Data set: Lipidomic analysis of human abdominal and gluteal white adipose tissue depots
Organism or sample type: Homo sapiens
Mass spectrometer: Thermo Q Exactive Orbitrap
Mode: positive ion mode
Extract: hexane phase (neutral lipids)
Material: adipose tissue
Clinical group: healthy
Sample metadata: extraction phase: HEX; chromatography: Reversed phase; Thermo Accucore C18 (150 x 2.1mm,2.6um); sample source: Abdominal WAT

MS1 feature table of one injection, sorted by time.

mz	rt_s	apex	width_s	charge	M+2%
356.2788	128	6.1e4	59	-	-
399.3590	128	3.4e4	16	-	-
556.4430	131	5.1e5	16	1	-
634.4540	131	4.6e5	16	1	-
772.5436	131	4.6e5	568	-	-
389.1126	131	8.8e4	37	-	-
512.4170	134	7.6e5	16	1	-
509.3891	134	4.0e5	554	1	-
395.7904	134	7.7e4	170	-	-
834.6165	134	4.5e4	35	-	-
310.2232	134	4.1e4	59	-	-
906.8459	134	4.0e4	35	-	-
684.5757	134	3.9e4	32	-	-
611.5460	134	3.7e4	16	-	-
590.4277	136	8.9e5	16	1	-
403.2336	136	7.6e5	11	-	-
425.2155	136	7.5e5	11	-	-
728.5173	136	7.4e5	520	-	-
448.2918	136	4.6e5	11	-	-
641.4679	136	4.2e5	654	-	-
279.1961	136	8.3e4	29	-	-
730.5233	136	7.5e4	237	-	-
325.2376	136	6.8e4	168	-	-
836.7712	136	4.7e4	136	-	-
516.3546	136	3.9e4	11	-	-
918.8130	136	3.8e4	29	-	-
596.4383	139	1.4e6	664	1	8
468.3906	139	1.1e6	19	1	-
258.2433	139	6.6e4	19	-	-
497.4253	139	4.2e4	19	-	-
386.2899	139	4.1e4	11	-	-
747.5681	139	3.6e4	13	-	-
552.4120	142	1.5e6	662	1	7
424.3641	142	1.3e6	16	1	-
420.3329	142	7.3e5	552	1	-
376.3066	142	2.7e5	288	1	-
323.2223	142	2.1e5	13	-	-
287.2223	142	1.2e5	11	-	-
369.2643	142	9.5e4	27	-	-
507.3307	142	7.8e4	11	-	-
376.3249	142	5.0e4	40	-	-
316.2851	142	4.8e4	106	-	-
546.3849	142	4.7e4	11	-	-
376.2707	142	4.5e4	56	-	-
372.1667	142	4.2e4	16	-	-
258.2070	142	3.9e4	59	-	-
411.1729	142	3.4e4	19	-	-
508.3858	144	1.3e6	659	-	-
640.4645	144	1.2e6	560	-	-
294.8790	144	1.2e5	291	-	-
460.2937	144	5.0e4	115	-	-
315.1801	144	4.9e4	16	-	-
305.2472	144	4.3e4	27	-	-
447.8449	144	4.2e4	88	-	-
252.2174	144	4.1e4	13	-	-
668.5476	144	3.6e4	80	-	-
380.3378	147	8.7e5	19	1	-
363.3111	147	2.6e5	19	-	-
486.3799	147	2.0e5	21	1	-
441.3217	147	2.0e5	16	-	-
463.3038	147	1.1e5	13	-	-
686.4969	147	9.4e4	200	-	-
293.2480	147	7.1e4	19	-	-
379.8566	147	6.6e4	184	-	-
640.5875	147	5.0e4	82	-	-
385.2944	147	4.4e4	13	-	-
397.2956	150	6.3e5	16	1	-
442.3535	150	2.8e5	16	1	-
340.2488	150	2.4e5	13	-	-
419.2776	150	1.5e5	13	-	-
368.2802	150	1.1e5	19	-	-
329.2802	150	1.1e5	19	-	-
354.2727	150	4.9e4	11	-	-
464.3595	152	1.1e6	635	-	-
336.3113	152	3.8e5	19	1	-
265.1804	152	1.8e5	29	-	-
271.1545	152	1.2e5	21	-	-
466.3646	152	6.0e4	88	-	-
646.4553	152	5.4e4	69	-	-
345.2642	152	5.1e4	138	-	-
260.1577	152	4.8e4	40	-	-
291.2322	152	4.5e4	11	-	-
372.0666	152	3.8e4	37	-	-
388.2621	155	1.2e6	8	-	-
398.3272	155	5.1e5	16	1	-
307.1909	155	3.4e5	11	-	-
329.1728	155	3.2e5	11	-	-
375.2510	155	2.8e5	16	-	-
624.4417	155	6.9e4	80	-	-
430.8545	155	6.0e4	82	-	-
254.1392	155	4.0e4	19	-	-
331.2248	158	1.6e5	19	-	-
326.2695	158	1.3e5	19	-	-
530.3707	158	4.8e4	16	-	-
311.2950	160	2.6e5	13	-	-
527.8695	160	5.3e4	96	-	-
331.3406	160	5.2e4	59	-	-
656.5823	160	4.8e4	130	-	-
862.7874	160	4.3e4	16	-	-
356.3531	163	1.3e5	16	-	-
299.2222	163	1.3e5	16	-	-
448.4160	163	9.9e4	16	-	-
580.4157	163	9.3e4	120	2	-
450.3221	163	6.7e4	29	-	-
342.3736	163	6.0e4	176	-	-
297.2066	163	4.1e4	74	-	-
472.3644	166	1.3e5	24	-	-
396.3684	166	4.1e4	59	-	-
251.1646	166	3.7e4	35	-	-
385.1547	168	6.6e4	13	-	-
536.8923	168	6.3e4	181	-	-
482.8566	168	5.0e4	96	-	-
251.0474	171	5.6e5	16	-	-
408.2310	171	2.6e5	16	1	-
816.5700	171	2.5e5	544	-	-
321.2430	171	1.6e5	8	-	-
615.4873	171	1.0e5	131	-	-
363.1727	171	9.3e4	16	-	-
428.3379	171	8.3e4	19	-	-
514.8791	171	7.4e4	117	-	-
774.5499	171	6.4e4	173	-	-
287.2420	171	4.4e4	98	-	-
611.5461	171	4.0e4	19	-	-
508.3700	171	3.6e4	19	-	-
873.7759	171	3.5e4	13	-	-
690.4589	174	1.4e5	11	-	-
588.4126	174	9.2e4	11	-	-
602.4279	174	9.2e4	109	-	-
384.3116	174	5.7e4	32	-	-
901.8063	174	5.5e4	141	-	-
698.5937	174	5.1e4	122	-	-
252.2174	174	4.6e4	37	-	-
275.2009	174	3.8e4	16	-	-
480.1584	176	1.5e5	27	-	-
558.9049	176	7.8e4	101	-	-
493.1235	176	3.7e4	21	-	-
570.4584	179	4.4e5	235	1	-
402.2859	179	1.4e5	8	-	-
544.3862	179	1.2e5	13	-	-
386.2903	179	7.5e4	21	-	-
311.1860	179	7.5e4	11	-	-
448.8385	179	4.6e4	19	-	-
404.3380	179	4.5e4	35	-	-
684.5762	179	4.4e4	19	-	-
358.3686	182	5.5e5	58	1	-
604.4434	182	3.0e5	11	-	-
323.2223	182	2.0e5	13	-	-
333.3004	182	1.8e5	131	-	-
356.3893	182	6.4e4	126	-	-
548.3474	182	5.5e4	107	-	-
747.5669	182	5.4e4	72	-	-
374.0637	182	4.0e4	32	-	-
261.0929	182	3.9e4	24	-	-
267.1598	182	3.6e4	11	-	-
313.3664	184	1.1e5	485	-	-
768.7069	184	4.8e4	117	-	-
258.2070	184	4.2e4	29	-	-
488.3254	184	4.1e4	16	-	-
329.2328	184	3.8e4	24	-	-
526.4324	187	5.2e5	254	-	-
500.3594	187	1.5e5	13	-	-
411.1728	187	9.7e4	112	-	-
456.2307	187	8.5e4	29	-	-
462.3444	187	4.7e4	69	-	-
557.4456	187	4.3e4	35	-	-
576.3789	187	4.1e4	16	-	-
380.3377	190	4.5e5	16	1	-
560.4169	190	4.5e5	13	1	-
463.1317	190	2.9e5	27	1	23
363.3109	190	2.0e5	16	-	-
508.1898	190	1.3e5	24	-	-
530.3702	190	1.2e5	13	-	-
371.1019	190	9.8e4	43	-	-
297.0830	190	9.7e4	21	-	-
485.1137	190	8.4e4	24	-	-
834.6149	190	5.7e4	67	-	-
306.3004	190	5.7e4	35	-	-
385.8125	190	4.5e4	16	-	-
417.3019	192	2.3e5	643	-	-
284.3317	195	8.8e5	192	-	-
516.3907	195	6.5e5	13	1	-
482.4063	195	6.3e5	235	1	-
336.3112	195	5.1e5	13	1	-
319.2847	195	4.9e5	13	1	-
456.3327	195	1.6e5	11	-	-
790.5897	195	9.0e4	165	-	-
703.5407	195	6.6e4	152	-	-
369.3846	195	5.2e4	40	-	-
608.3858	195	4.6e4	16	-	-
376.2703	198	1.2e5	13	-	-
352.3214	198	1.1e5	13	-	-
374.3032	198	5.8e4	11	-	-
314.3422	198	4.8e4	21	-	-
742.5008	200	1.3e6	8	-	-
658.5113	200	2.2e5	208	-	-
275.2585	203	3.7e5	13	-	-
746.5637	203	1.4e5	128	-	-
292.2850	203	8.9e4	13	-	-
448.3399	203	7.3e4	101	-	-
602.9307	203	6.7e4	88	-	-
492.8665	203	6.5e4	80	-	-
320.3163	203	5.7e4	27	-	-
287.1490	203	5.3e4	109	-	-
450.3218	203	5.1e4	53	-	-
862.7872	203	4.6e4	29	-	-
427.3900	203	4.5e4	21	-	-
327.2022	203	4.5e4	43	-	-
702.4948	206	1.5e6	11	1	-
438.3799	206	7.9e5	83	1	-
472.3642	206	7.8e5	11	1	-
315.2325	206	5.0e5	8	-	-
465.3627	206	3.1e5	299	-	-
700.4593	206	2.8e5	11	-	-
721.3898	206	2.4e5	11	-	-
267.1232	206	2.3e5	11	-	-
330.3372	206	2.1e5	179	-	-
285.3350	206	1.9e5	187	-	-
412.3060	206	1.7e5	11	-	-
323.1854	206	1.3e5	11	-	-
678.4788	206	6.0e4	21	-	-
356.2897	206	4.8e4	154	-	-
736.6103	206	4.8e4	168	-	-
659.5143	208	8.4e4	168	-	-
624.9439	208	6.2e4	80	-	-
385.3793	211	6.5e4	38	-	-
315.2728	211	5.2e4	195	-	-
532.3527	211	4.3e4	37	-	-
768.7066	211	4.2e4	30	-	-
337.2353	214	1.2e6	11	-	-
360.3113	214	7.4e5	11	-	-
332.2800	214	3.5e5	11	-	-
328.3579	214	1.1e5	203	-	-
428.3380	216	5.8e5	14	1	-
557.4448	216	4.3e4	19	-	-
485.3615	219	1.3e5	14	-	-
394.3536	222	6.2e5	104	-	-
430.3901	222	1.8e5	38	-	-
642.4716	222	1.0e5	469	-	-
491.1129	222	8.1e4	211	-	-
440.4108	224	1.3e6	16	1	-
357.3117	224	2.5e5	11	-	-
638.3096	224	7.0e4	99	-	-
385.8735	224	4.6e4	46	-	-
325.2013	224	4.4e4	16	-	-
377.3269	227	1.3e5	163	-	-
336.1292	227	5.4e4	72	-	-
261.2217	227	4.9e4	22	-	-
306.2430	227	4.1e4	30	-	-
654.3332	230	7.2e5	136	1	8
640.5876	230	5.6e4	104	-	-
425.2306	232	1.6e6	11	-	-
271.1908	232	1.6e6	11	-	-
384.3114	232	3.1e5	11	-	-
476.3595	232	8.8e4	181	-	-
493.1231	232	5.2e4	38	-	-
252.0505	232	4.4e4	46	-	-
375.3224	235	3.4e5	160	1	-
353.3421	235	2.0e5	13	-	-
370.3687	235	8.3e4	19	-	-
545.4618	235	6.1e4	197	-	-
426.3248	235	5.1e4	72	-	-
350.3271	238	3.3e5	118	1	-
453.3426	238	1.0e5	75	-	-
430.8543	238	5.3e4	13	-	-
300.2903	240	4.8e5	517	-	-
682.3645	240	3.1e5	171	1	-
256.2640	240	2.7e5	13	-	-
392.2656	240	1.9e5	376	-	-
298.3474	240	1.9e5	184	-	-
289.2742	240	1.3e5	110	-	-
453.3988	240	9.8e4	128	-	-
628.4995	240	8.1e4	115	-	-
429.2617	240	7.7e4	102	-	-
399.1788	243	5.9e5	472	1	-
477.0976	243	1.0e5	419	-	-
659.2886	243	1.0e5	168	-	-
602.4459	243	6.4e4	21	-	-
698.5939	243	5.4e4	59	-	-
338.3424	246	7.6e4	40	-	-
541.4514	246	7.2e4	99	-	-
372.1668	246	6.4e4	109	-	-
363.8711	246	6.2e4	205	-	-
452.3383	246	6.1e4	19	-	-
342.2280	246	5.7e4	48	-	-
792.6726	246	5.5e4	27	-	-
611.5462	246	4.7e4	37	-	-
518.3702	248	2.6e5	11	-	-
523.3253	248	1.8e5	16	-	-
711.5062	248	1.2e5	102	2	-
582.2088	248	8.4e4	13	-	-
304.8962	248	7.4e4	219	-	-
302.2333	248	6.2e4	21	-	-
337.2742	248	5.4e4	195	-	-
513.0956	248	5.4e4	117	-	-
358.3686	251	6.2e5	91	1	-
584.4739	251	1.4e5	214	1	-
689.9949	251	1.3e5	136	-	-
726.6247	251	7.5e4	235	-	-
448.3400	251	6.6e4	13	-	-
586.5421	251	5.6e4	94	-	-
509.8758	251	5.4e4	29	-	-
369.3846	251	5.4e4	35	-	-
554.1774	254	7.7e5	19	1	27
371.1020	254	2.8e5	19	-	-
496.4219	254	2.8e5	171	1	-
537.1509	254	8.9e4	13	-	-
558.4193	254	7.9e4	29	-	-
734.0209	254	7.2e4	67	-	-
261.1116	254	5.3e4	56	-	-
305.9127	256	1.6e5	387	-	-
356.3531	256	7.3e4	61	-	-
374.0637	256	5.9e4	67	-	-
257.1374	256	5.7e4	24	-	-
964.7163	256	5.7e4	29	-	-
767.6603	256	5.6e4	213	-	-
407.2844	259	4.7e5	344	-	-
476.3074	259	7.1e4	83	-	-
466.4114	259	6.7e4	11	-	-
314.3422	259	5.9e4	30	-	-
645.4671	262	3.3e5	80	2	-
452.3956	262	3.3e5	155	-	-
667.4801	262	2.0e5	110	2	-
689.4934	262	1.6e5	131	-	-
733.5198	262	1.0e5	102	-	-
270.3160	262	7.7e4	179	-	-
549.0637	262	6.6e4	29	-	-
623.4540	264	3.2e5	102	2	-
393.2905	264	1.4e5	22	-	-
577.7453	264	8.6e4	101	-	-
372.0666	264	6.5e4	75	-	-
825.7740	264	6.2e4	37	-	-
504.3244	267	4.3e5	11	-	-
408.3693	267	4.2e5	51	1	-
601.4405	267	3.7e5	94	2	-
282.2797	267	1.0e5	109	-	-
391.3423	267	9.9e4	43	-	-
836.0896	267	8.0e4	43	-	-
579.4278	270	4.1e5	104	2	-
385.2754	273	7.8e4	67	-	-
668.4838	273	6.1e4	16	-	-
696.5788	273	6.0e4	216	-	-
536.4069	273	6.0e4	32	-	-
364.3427	275	4.8e5	13	-	-
557.4145	275	4.2e5	99	1	-
347.3162	275	2.4e5	13	-	-
578.0800	275	1.1e5	67	-	-
592.7551	275	7.8e4	16	-	-
652.5527	275	7.7e4	19	-	-
452.3384	275	6.4e4	27	-	-
891.7846	275	6.4e4	37	-	-
422.3851	275	6.2e4	67	-	-
325.2012	275	6.1e4	22	-	-
287.1489	275	5.7e4	27	-	-
535.4016	278	4.1e5	99	2	-
363.2934	278	2.7e5	123	1	-
385.3793	278	8.2e4	32	-	-
790.5889	278	7.1e4	42	-	-
358.1511	278	6.5e4	176	-	-
528.4271	278	5.3e4	21	-	-
513.3885	281	3.7e5	85	2	-
491.3755	281	3.1e5	102	2	-
563.0700	281	1.6e5	69	-	-
408.3094	281	1.6e5	91	-	-
270.2797	281	1.5e5	88	-	-
431.3844	281	1.1e5	99	-	-
385.2354	281	1.0e5	72	-	-
427.3900	281	6.9e4	24	-	-
303.2899	283	3.3e5	13	-	-
557.9164	283	2.8e5	99	2	-
325.2719	283	1.5e5	16	-	-
788.6104	283	1.3e5	117	-	-
320.3164	283	1.3e5	11	-	-
533.7192	286	2.1e5	64	-	-
792.0629	286	1.8e5	85	-	-
341.3977	286	1.2e5	117	-	-
408.2862	286	7.7e4	208	-	-
602.4277	286	7.6e4	69	-	-
964.7154	286	7.3e4	19	-	-
704.0104	289	8.1e5	75	-	-
769.5481	289	3.4e5	75	1	-
469.3628	289	2.0e5	93	2	-
901.8060	289	7.4e4	24	-	-
414.3218	289	7.3e4	21	-	-
680.4821	289	7.1e4	251	-	-
269.1753	289	6.3e4	32	-	-
545.4617	289	6.2e4	24	-	-
745.5883	289	5.5e4	21	-	-
725.5219	291	7.6e5	80	2	-
747.5353	291	5.5e5	77	1	-
876.6635	291	1.1e5	88	-	-
592.4202	291	8.8e4	13	-	-
920.6897	291	8.7e4	94	-	-
686.4971	291	8.6e4	19	-	-
356.2787	291	8.3e4	48	-	-
378.3584	291	8.0e4	152	-	-
534.0537	294	1.9e5	75	-	-
363.2526	294	1.9e5	27	-	-
700.5577	294	1.3e5	85	-	-
492.8852	294	7.5e4	205	-	-
712.6092	294	6.6e4	240	-	-
